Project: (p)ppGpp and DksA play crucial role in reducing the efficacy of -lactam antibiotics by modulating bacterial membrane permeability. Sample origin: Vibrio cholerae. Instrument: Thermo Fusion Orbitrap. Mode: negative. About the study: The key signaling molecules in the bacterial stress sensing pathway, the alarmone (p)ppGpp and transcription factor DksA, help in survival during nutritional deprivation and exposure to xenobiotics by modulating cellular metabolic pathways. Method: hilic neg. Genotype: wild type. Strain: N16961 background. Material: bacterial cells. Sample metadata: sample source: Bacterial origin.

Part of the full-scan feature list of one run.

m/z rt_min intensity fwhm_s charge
326.209 2.89 1.4e4 16 -
146.025 2.89 1.4e4 53 -
381.268 2.89 1.2e4 9 -
268.793 2.89 1.2e4 20 -
598.034 2.89 1.2e4 7 -
290.841 2.89 1.1e4 21 -
297.244 2.89 1.1e4 170 -
378.233 2.89 1.0e4 7 -
278.822 2.89 9.9e3 16 -
292.838 2.89 8.7e3 21 -
240.952 2.89 8.3e3 20 -
282.809 2.89 8.2e3 14 -
324.914 2.89 7.8e3 21 -
376.799 2.89 6.4e3 14 -
163.040 2.89 5.3e3 16 -
224.068 2.92 1.7e4 7 -
175.061 2.92 9.2e3 21 -
314.885 2.92 8.9e3 16 -
209.067 2.92 7.9e3 18 -
99.009 2.95 3.4e4 9 -
199.038 2.95 2.0e4 12 -
336.158 2.95 1.9e4 7 -
254.968 2.95 8.6e3 32 -
125.035 2.95 5.5e3 43 -
302.172 2.98 3.4e4 9 -
146.082 2.98 3.1e4 7 -
197.009 2.98 2.5e4 9 -
318.167 3.01 4.9e4 7 -
288.157 3.01 4.6e4 9 -
98.025 3.01 4.5e4 16 -
201.124 3.01 4.0e4 9 -
189.040 3.01 3.9e4 12 -
204.005 3.01 3.7e4 7 -
103.040 3.01 3.6e4 11 -
649.713 3.01 3.3e4 5 -
343.199 3.01 3.1e4 7 -
292.130 3.01 2.9e4 11 -
185.022 3.01 2.8e4 25 -
272.162 3.01 2.4e4 5 -
102.019 3.01 2.3e4 9 -
